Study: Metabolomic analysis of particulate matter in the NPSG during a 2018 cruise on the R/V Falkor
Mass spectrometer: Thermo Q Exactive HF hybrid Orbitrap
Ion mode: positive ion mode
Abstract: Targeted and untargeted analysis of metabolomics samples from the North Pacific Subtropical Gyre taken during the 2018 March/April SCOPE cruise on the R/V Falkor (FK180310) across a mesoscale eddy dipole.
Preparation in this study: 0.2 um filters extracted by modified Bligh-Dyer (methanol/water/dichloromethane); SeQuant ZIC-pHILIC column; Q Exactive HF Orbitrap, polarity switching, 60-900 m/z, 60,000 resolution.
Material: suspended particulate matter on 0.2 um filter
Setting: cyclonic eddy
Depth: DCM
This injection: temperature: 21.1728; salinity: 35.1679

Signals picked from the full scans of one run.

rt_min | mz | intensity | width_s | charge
0.09 | 69.045 | 2.1e5 | 64 | -
0.09 | 76.040 | 2.0e5 | 3 | -
0.09 | 93.022 | 1.9e5 | 10 | -
0.09 | 100.040 | 1.3e5 | 3 | -
0.09 | 102.055 | 6.1e4 | 3 | -
0.09 | 114.074 | 6.0e4 | 5 | -
0.09 | 79.022 | 5.8e4 | 3 | -
0.09 | 82.066 | 3.2e4 | 3 | -
0.11 | 125.071 | 2.9e5 | 25 | -
0.11 | 202.109 | 9.2e4 | 7 | -
0.13 | 165.114 | 3.0e5 | 5 | -
0.13 | 127.087 | 2.8e5 | 4 | -
0.13 | 109.076 | 2.5e5 | 6 | -
0.13 | 89.072 | 2.4e5 | 5 | -
0.13 | 166.098 | 2.3e5 | 6 | -
0.13 | 117.103 | 1.9e5 | 5 | -
0.13 | 100.113 | 1.4e5 | 14 | -
0.13 | 152.082 | 1.3e5 | 11 | -
0.14 | 542.858 | 3.1e5 | 6 | -
0.14 | 804.761 | 3.0e5 | 4 | -
0.14 | 312.892 | 3.0e5 | 15 | -
0.14 | 290.196 | 2.7e5 | 74 | -
0.14 | 480.858 | 2.5e5 | 3 | -
0.14 | 294.874 | 2.2e5 | 6 | -
0.14 | 396.874 | 2.2e5 | 12 | -
0.14 | 383.400 | 2.1e5 | 6 | -
0.14 | 252.890 | 2.0e5 | 14 | -
0.14 | 186.912 | 1.7e5 | 11 | -
0.14 | 260.186 | 1.7e5 | 7 | -
0.14 | 648.822 | 1.6e5 | 3 | -
0.14 | 274.202 | 1.6e5 | 70 | -
0.14 | 270.895 | 1.5e5 | 6 | -
0.14 | 232.155 | 1.5e5 | 21 | -
0.14 | 123.092 | 1.4e5 | 426 | -
0.14 | 237.110 | 1.3e5 | 16 | -
0.14 | 732.804 | 1.3e5 | 7 | -
0.16 | 102.092 | 2.5e5 | 439 | -
0.16 | 164.921 | 1.9e5 | 40 | -
0.16 | 157.086 | 1.5e5 | 13 | -
0.16 | 184.889 | 1.4e5 | 6 | -
0.16 | 90.092 | 7.6e4 | 4 | -
0.17 | 434.276 | 7.3e4 | 6 | -
0.17 | 142.939 | 6.8e4 | 8 | -
0.17 | 169.050 | 6.5e4 | 7 | -
0.19 | 346.223 | 2.8e5 | 68 | -
0.19 | 390.249 | 1.7e5 | 57 | -
0.19 | 420.259 | 1.4e5 | 89 | -
0.19 | 392.265 | 1.3e5 | 39 | -
0.19 | 330.191 | 1.2e5 | 71 | -
0.19 | 404.264 | 1.2e5 | 60 | -
0.19 | 438.270 | 8.2e4 | 68 | -
0.19 | 187.097 | 8.2e4 | 14 | -
0.19 | 362.254 | 7.6e4 | 5 | -
0.19 | 264.181 | 7.4e4 | 11 | -
0.21 | 376.233 | 2.2e5 | 118 | -
0.21 | 253.105 | 2.2e5 | 94 | -
0.21 | 316.212 | 2.1e5 | 60 | -
0.21 | 348.238 | 2.0e5 | 39 | -
0.21 | 269.137 | 1.9e5 | 437 | -
0.21 | 308.207 | 1.7e5 | 12 | -
0.21 | 304.212 | 1.3e5 | 71 | -
0.21 | 136.112 | 1.3e5 | 437 | -
0.21 | 366.249 | 1.2e5 | 28 | -
0.21 | 334.945 | 1.1e5 | 72 | -
0.21 | 378.249 | 1.1e5 | 74 | -
0.21 | 211.095 | 1.1e5 | 128 | -
0.21 | 364.197 | 9.1e4 | 4 | -
0.21 | 336.238 | 8.3e4 | 64 | -
0.21 | 162.929 | 8.2e4 | 86 | -
0.21 | 330.228 | 7.8e4 | 56 | -
0.21 | 323.147 | 7.7e4 | 9 | -
0.21 | 399.200 | 7.6e4 | 122 | -
0.21 | 152.128 | 7.0e4 | 10 | -
0.21 | 363.221 | 6.6e4 | 27 | -
0.22 | 369.189 | 1.1e5 | 127 | -
0.22 | 268.894 | 9.7e4 | 33 | -
0.22 | 383.205 | 9.2e4 | 31 | -
0.22 | 448.291 | 7.9e4 | 57 | -
0.22 | 402.249 | 7.4e4 | 94 | -
0.22 | 357.152 | 6.8e4 | 96 | -
0.24 | 300.181 | 6.9e4 | 33 | -
0.25 | 169.980 | 2.0e5 | 30 | -
0.25 | 228.910 | 1.1e5 | 35 | -
0.25 | 178.123 | 9.0e4 | 207 | -
0.25 | 60.065 | 5.7e4 | 33 | -
0.27 | 108.081 | 1.5e5 | 32 | -
0.27 | 360.238 | 1.3e5 | 94 | -
0.27 | 202.922 | 1.1e5 | 59 | -
0.27 | 157.170 | 6.2e4 | 15 | -
0.28 | 292.908 | 2.8e5 | 66 | -
0.28 | 136.076 | 1.8e5 | 28 | -
0.28 | 400.916 | 7.3e4 | 32 | -
0.30 | 362.218 | 3.0e5 | 426 | -
0.30 | 334.223 | 2.7e5 | 66 | -
0.30 | 80.949 | 1.8e5 | 40 | -
0.30 | 302.196 | 1.6e5 | 101 | -
0.30 | 267.121 | 1.5e5 | 128 | -
0.30 | 278.196 | 9.4e4 | 14 | -
0.30 | 344.207 | 8.4e4 | 113 | -
0.30 | 188.942 | 8.0e4 | 89 | -
0.30 | 404.228 | 7.2e4 | 24 | -
0.30 | 122.072 | 6.5e4 | 21 | -
0.30 | 224.128 | 6.3e4 | 24 | -
0.30 | 121.065 | 5.1e4 | 5 | -
0.31 | 346.186 | 6.8e4 | 96 | -
0.31 | 281.137 | 5.9e4 | 32 | -
0.31 | 102.128 | 5.2e4 | 4 | -
0.33 | 213.099 | 5.4e4 | 7 | -
0.34 | 160.902 | 1.1e5 | 43 | -
0.34 | 287.089 | 7.5e4 | 20 | -
0.36 | 341.158 | 1.5e5 | 126 | -
0.36 | 760.794 | 7.3e4 | 9 | -
0.36 | 365.236 | 6.6e4 | 11 | -
0.36 | 186.918 | 6.5e4 | 16 | -
0.36 | 358.223 | 6.3e4 | 14 | -
0.36 | 187.144 | 6.3e4 | 10 | -
0.36 | 241.155 | 6.2e4 | 12 | -
0.36 | 345.131 | 6.0e4 | 16 | -
0.36 | 128.846 | 5.3e4 | 11 | -
0.36 | 167.143 | 5.3e4 | 6 | -
0.37 | 149.117 | 1.6e5 | 121 | -
0.42 | 288.217 | 6.8e4 | 10 | -
0.42 | 410.239 | 6.4e4 | 13 | -
0.44 | 294.952 | 2.1e5 | 93 | -
0.44 | 358.880 | 1.9e5 | 43 | -
0.44 | 318.228 | 1.5e5 | 66 | -
0.44 | 104.009 | 1.2e5 | 48 | -
0.44 | 325.163 | 1.0e5 | 107 | -
0.44 | 464.845 | 1.0e5 | 42 | -
0.44 | 387.200 | 8.2e4 | 42 | -
0.44 | 272.149 | 6.8e4 | 21 | -
0.44 | 140.082 | 6.7e4 | 42 | -
0.44 | 258.170 | 6.7e4 | 47 | -
0.44 | 329.195 | 6.4e4 | 9 | -
0.44 | 247.167 | 5.9e4 | 88 | -
0.44 | 309.169 | 5.9e4 | 7 | -
0.44 | 250.129 | 5.1e4 | 5 | -
0.44 | 246.134 | 5.1e4 | 6 | -
0.44 | 388.269 | 4.7e4 | 9 | -
0.45 | 295.152 | 1.0e5 | 112 | -
0.45 | 80.954 | 6.4e4 | 13 | -
0.45 | 357.190 | 5.8e4 | 17 | -
0.45 | 353.237 | 5.1e4 | 9 | -
0.47 | 397.184 | 5.4e4 | 13 | -
0.48 | 89.060 | 6.9e4 | 72 | -
0.48 | 321.210 | 5.1e4 | 13 | -
0.48 | 167.155 | 4.9e4 | 5 | -
0.48 | 117.091 | 4.5e4 | 5 | -
0.50 | 105.043 | 1.8e5 | 46 | -
0.50 | 106.972 | 9.8e4 | 48 | -
0.51 | 357.968 | 6.9e4 | 37 | -
0.51 | 194.085 | 5.6e4 | 21 | -
0.51 | 440.838 | 5.1e4 | 5 | -
0.53 | 295.115 | 4.4e4 | 13 | -
0.54 | 434.275 | 6.8e4 | 53 | -
0.54 | 112.087 | 5.8e4 | 17 | -
0.54 | 140.107 | 5.4e4 | 13 | -
0.54 | 116.071 | 5.2e4 | 27 | -
0.54 | 117.103 | 4.3e4 | 6 | -
0.56 | 464.286 | 6.7e4 | 18 | -
0.56 | 93.041 | 5.1e4 | 7 | -
0.56 | 268.155 | 5.1e4 | 7 | -
0.56 | 446.275 | 4.6e4 | 5 | -
0.56 | 137.060 | 4.3e4 | 5 | -
0.57 | 118.123 | 4.9e4 | 4 | -
0.59 | 150.092 | 1.2e5 | 442 | -
0.59 | 309.169 | 5.9e4 | 7 | -
0.59 | 199.181 | 5.1e4 | 10 | -
0.59 | 329.195 | 4.8e4 | 10 | -
0.60 | 355.174 | 7.2e4 | 108 | -
0.60 | 227.090 | 5.4e4 | 15 | -
0.60 | 175.112 | 5.2e4 | 5 | -
0.60 | 229.107 | 4.7e4 | 10 | -
0.62 | 283.283 | 4.3e4 | 6 | -
0.63 | 273.133 | 5.6e4 | 12 | -
0.63 | 358.223 | 5.4e4 | 50 | -
0.63 | 207.138 | 4.2e4 | 7 | -
0.65 | 318.028 | 6.6e4 | 36 | -
0.65 | 388.233 | 5.8e4 | 55 | -
0.65 | 149.133 | 5.2e4 | 14 | -
0.65 | 240.123 | 4.8e4 | 7 | -
0.66 | 335.979 | 7.5e4 | 85 | -
0.66 | 142.939 | 6.2e4 | 23 | -
0.66 | 280.176 | 5.4e4 | 15 | -
0.66 | 183.113 | 5.3e4 | 11 | -
0.66 | 381.189 | 5.1e4 | 5 | -
0.66 | 432.259 | 4.7e4 | 5 | -
0.66 | 231.061 | 4.2e4 | 5 | -
0.68 | 191.029 | 8.3e4 | 96 | -
0.68 | 367.173 | 6.8e4 | 76 | -
0.68 | 157.170 | 6.0e4 | 27 | -
0.68 | 163.033 | 4.7e4 | 15 | -
0.72 | 113.097 | 5.8e4 | 18 | -
0.72 | 245.139 | 4.6e4 | 5 | -
0.74 | 181.170 | 1.8e5 | 491 | -
0.74 | 319.195 | 7.4e4 | 16 | -
0.74 | 323.147 | 6.9e4 | 24 | -
0.74 | 294.874 | 5.3e4 | 16 | -
0.74 | 325.202 | 4.8e4 | 7 | -
0.74 | 406.280 | 4.7e4 | 9 | -
0.75 | 222.149 | 6.7e4 | 55 | -
0.75 | 383.205 | 6.7e4 | 79 | -
0.75 | 241.155 | 6.6e4 | 20 | -
0.75 | 284.149 | 6.2e4 | 14 | -
0.75 | 383.400 | 5.3e4 | 15 | -
0.75 | 223.096 | 5.0e4 | 8 | -
0.75 | 448.254 | 4.7e4 | 6 | -
0.75 | 307.194 | 4.4e4 | 6 | -
0.80 | 172.116 | 4.9e4 | 5 | -
0.82 | 300.181 | 6.3e4 | 45 | -
0.82 | 102.128 | 5.2e4 | 36 | -
0.82 | 60.065 | 4.9e4 | 17 | -
0.82 | 427.231 | 4.3e4 | 15 | -
0.83 | 398.994 | 9.5e4 | 60 | -
0.83 | 272.149 | 5.7e4 | 11 | -
0.83 | 432.260 | 5.4e4 | 41 | -
0.83 | 295.116 | 4.8e4 | 9 | -
0.83 | 336.326 | 4.5e4 | 9 | -
0.85 | 165.068 | 6.8e4 | 4 | -
0.85 | 400.916 | 4.9e4 | 12 | -
0.86 | 418.857 | 4.8e4 | 8 | -
0.89 | 140.144 | 4.6e4 | 11 | -
0.89 | 223.096 | 4.4e4 | 12 | -
0.91 | 268.155 | 6.3e4 | 81 | -
0.91 | 152.128 | 5.9e4 | 50 | -
0.91 | 228.934 | 5.1e4 | 7 | -
0.91 | 216.123 | 5.0e4 | 6 | -
0.91 | 385.221 | 4.9e4 | 26 | -
0.91 | 119.069 | 4.6e4 | 5 | -
0.91 | 73.077 | 4.4e4 | 6 | -
0.92 | 118.123 | 5.3e4 | 6 | -
0.92 | 404.228 | 4.9e4 | 11 | -
0.94 | 339.142 | 7.6e4 | 110 | -
0.94 | 339.180 | 4.7e4 | 6 | -
0.95 | 256.155 | 5.6e4 | 5 | -
0.95 | 117.103 | 5.3e4 | 6 | -
0.95 | 142.939 | 5.2e4 | 16 | -
0.95 | 464.286 | 4.7e4 | 8 | -
0.97 | 362.254 | 4.7e4 | 8 | -
0.97 | 83.086 | 4.4e4 | 7 | -
0.98 | 159.117 | 4.6e4 | 11 | -
0.98 | 96.089 | 4.4e4 | 10 | -
1.00 | 167.155 | 5.6e4 | 70 | -
1.00 | 93.041 | 5.5e4 | 8 | -
1.01 | 365.237 | 5.1e4 | 24 | -
1.03 | 319.195 | 5.1e4 | 30 | -
1.04 | 139.087 | 6.3e4 | 50 | -
1.04 | 84.056 | 5.4e4 | 65 | -
1.04 | 376.197 | 5.1e4 | 20 | -
1.04 | 140.107 | 4.9e4 | 18 | -
1.06 | 288.217 | 5.1e4 | 9 | -
1.09 | 87.056 | 5.8e4 | 10 | -
1.09 | 244.191 | 4.8e4 | 7 | -
1.12 | 345.131 | 5.5e4 | 60 | -
1.14 | 137.984 | 5.5e4 | 38 | -
1.15 | 118.123 | 4.6e4 | 10 | -
1.17 | 287.089 | 7.2e4 | 89 | -
1.17 | 292.139 | 6.0e4 | 20 | -
1.17 | 309.168 | 5.3e4 | 32 | -
1.18 | 367.095 | 1.4e5 | 100 | -
1.18 | 385.184 | 9.7e4 | 116 | -
1.18 | 313.126 | 7.3e4 | 128 | -
1.18 | 167.118 | 5.2e4 | 52 | -
1.18 | 295.116 | 5.0e4 | 19 | -
1.18 | 339.180 | 4.8e4 | 19 | -
1.18 | 359.168 | 4.6e4 | 29 | -
1.18 | 149.082 | 4.5e4 | 11 | -
1.20 | 258.170 | 6.3e4 | 120 | -
1.20 | 240.123 | 5.8e4 | 43 | -
1.20 | 273.170 | 5.2e4 | 9 | -
1.20 | 284.149 | 4.5e4 | 12 | -
1.21 | 90.092 | 6.3e4 | 107 | -
1.23 | 318.155 | 4.5e4 | 11 | -
1.24 | 321.211 | 4.6e4 | 12 | -
1.24 | 336.326 | 4.4e4 | 7 | -
1.26 | 397.184 | 5.3e4 | 37 | -
1.26 | 214.108 | 4.9e4 | 4 | -
1.29 | 313.997 | 1.3e5 | 100 | -
1.29 | 157.170 | 5.8e4 | 35 | -
1.29 | 271.191 | 5.7e4 | 35 | -
1.29 | 332.244 | 5.0e4 | 7 | -
1.29 | 285.030 | 4.7e4 | 8 | -
1.29 | 173.117 | 4.4e4 | 22 | -
1.31 | 173.081 | 4.4e4 | 23 | -
1.32 | 140.079 | 4.5e4 | 7 | -
1.35 | 415.195 | 4.9e4 | 7 | -
1.35 | 256.155 | 4.7e4 | 15 | -
1.35 | 149.060 | 4.4e4 | 14 | -
1.35 | 161.133 | 4.2e4 | 7 | -
1.37 | 244.191 | 4.8e4 | 21 | -
1.38 | 71.050 | 4.5e4 | 16 | -
1.40 | 448.255 | 4.6e4 | 22 | -
1.40 | 363.222 | 4.4e4 | 16 | -
1.40 | 249.185 | 4.3e4 | 6 | -
1.41 | 358.222 | 5.0e4 | 22 | -
1.41 | 137.133 | 4.5e4 | 6 | -
1.43 | 159.117 | 5.7e4 | 21 | -
1.43 | 388.233 | 5.5e4 | 16 | -
1.43 | 117.091 | 4.2e4 | 13 | -
1.45 | 422.239 | 5.8e4 | 48 | -
1.45 | 232.191 | 4.8e4 | 9 | -
1.45 | 317.160 | 4.5e4 | 7 | -
1.45 | 101.108 | 4.4e4 | 15 | -
1.46 | 336.326 | 4.5e4 | 6 | -
1.49 | 111.067 | 4.4e4 | 7 | -
1.51 | 117.103 | 4.9e4 | 15 | -
1.51 | 118.123 | 4.9e4 | 32 | -
1.51 | 113.071 | 4.7e4 | 29 | -
1.54 | 434.276 | 5.7e4 | 22 | -
1.54 | 279.159 | 4.9e4 | 27 | -
1.54 | 381.231 | 3.9e4 | 7 | -
1.55 | 287.149 | 2.6e5 | 9 | -
1.55 | 332.207 | 2.3e5 | 20 | -
1.55 | 353.158 | 1.6e5 | 8 | -
1.55 | 415.212 | 9.2e4 | 6 | -
1.55 | 427.231 | 5.2e4 | 16 | -
1.55 | 278.196 | 5.1e4 | 17 | -
1.55 | 432.259 | 4.4e4 | 9 | -
1.57 | 432.239 | 8.4e4 | 7 | -
1.57 | 273.170 | 5.1e4 | 18 | -
1.58 | 331.175 | 6.3e4 | 36 | -
1.58 | 381.189 | 5.1e4 | 46 | -
1.58 | 289.165 | 5.0e4 | 21 | -
1.58 | 230.175 | 4.6e4 | 19 | -
1.61 | 259.148 | 8.1e4 | 5 | -
1.61 | 249.185 | 5.3e4 | 11 | -
1.61 | 160.097 | 4.7e4 | 14 | -
1.63 | 324.202 | 2.3e5 | 128 | -
1.63 | 158.027 | 1.0e5 | 14 | -
1.63 | 167.118 | 4.4e4 | 8 | -
1.63 | 124.004 | 4.4e4 | 21 | -
1.63 | 220.118 | 3.9e4 | 6 | -
1.64 | 263.149 | 2.9e5 | 6 | -
1.64 | 192.138 | 2.3e5 | 7 | -
1.64 | 285.131 | 1.8e5 | 44 | -
1.64 | 255.159 | 1.7e5 | 60 | -
1.64 | 272.186 | 1.0e5 | 32 | -
1.64 | 264.181 | 8.6e4 | 395 | -
1.66 | 219.123 | 2.8e5 | 6 | -
1.66 | 241.105 | 1.8e5 | 30 | -
1.66 | 228.196 | 1.4e5 | 55 | -
1.66 | 221.154 | 4.8e4 | 14 | -
1.66 | 141.055 | 4.7e4 | 31 | -
1.66 | 111.067 | 4.5e4 | 16 | -
1.66 | 107.050 | 4.3e4 | 11 | -
1.71 | 149.060 | 6.9e4 | 35 | -
1.71 | 166.046 | 5.1e4 | 11 | -
1.72 | 220.133 | 9.8e4 | 8 | -
1.72 | 163.133 | 7.1e4 | 8 | -
1.72 | 381.231 | 4.3e4 | 7 | -
1.74 | 157.086 | 1.7e5 | 76 | -
1.74 | 177.128 | 1.3e5 | 64 | -
1.74 | 476.307 | 8.9e4 | 6 | -
1.74 | 387.200 | 6.3e4 | 66 | -
1.74 | 265.143 | 5.6e4 | 36 | -
1.74 | 112.051 | 5.4e4 | 13 | -
1.74 | 137.107 | 5.1e4 | 12 | -
1.74 | 160.097 | 5.0e4 | 7 | -
1.74 | 161.133 | 5.0e4 | 11 | -
1.74 | 422.239 | 4.8e4 | 9 | -
1.74 | 235.133 | 4.8e4 | 31 | -
1.74 | 96.958 | 4.2e4 | 10 | -
1.74 | 293.136 | 4.2e4 | 7 | -
1.75 | 171.149 | 3.1e5 | 36 | -
1.75 | 154.123 | 8.7e4 | 424 | -
1.75 | 329.196 | 5.7e4 | 72 | -
1.75 | 462.271 | 5.3e4 | 4 | -
1.75 | 319.195 | 4.5e4 | 8 | -
1.77 | 432.281 | 1.7e5 | 7 | -
1.77 | 194.154 | 1.4e5 | 7 | -
1.77 | 172.133 | 1.1e5 | 25 | -
1.77 | 93.041 | 6.1e4 | 44 | -
1.77 | 87.056 | 4.6e4 | 9 | -
1.77 | 310.186 | 4.3e4 | 8 | -
1.80 | 388.254 | 2.7e5 | 7 | -
1.80 | 99.092 | 1.2e5 | 9 | -
1.80 | 193.144 | 6.0e4 | 5 | -
1.80 | 114.559 | 5.1e4 | 8 | -
1.80 | 309.168 | 5.0e4 | 22 | -
1.80 | 198.113 | 4.3e4 | 6 | -
1.83 | 244.191 | 2.7e5 | 8 | -
1.83 | 266.173 | 9.1e4 | 6 | -
1.83 | 327.202 | 7.9e4 | 5 | -
1.85 | 221.154 | 4.6e4 | 9 | -
1.85 | 137.984 | 4.3e4 | 6 | -
1.86 | 367.173 | 5.4e4 | 9 | -
1.86 | 402.249 | 5.2e4 | 5 | -
1.86 | 157.170 | 4.4e4 | 9 | -
1.88 | 283.175 | 2.5e5 | 7 | -
1.88 | 83.086 | 5.5e4 | 19 | -
1.88 | 140.107 | 4.8e4 | 23 | -
1.89 | 249.185 | 4.6e4 | 6 | -
1.89 | 448.255 | 4.4e4 | 7 | -
1.89 | 107.050 | 4.4e4 | 6 | -
1.91 | 336.326 | 6.3e4 | 25 | -
1.91 | 243.159 | 6.2e4 | 53 | -
1.92 | 385.111 | 8.9e4 | 6 | -
1.94 | 256.176 | 3.1e5 | 6 | -
1.94 | 230.175 | 9.6e4 | 13 | -
1.94 | 212.165 | 8.9e4 | 10 | -
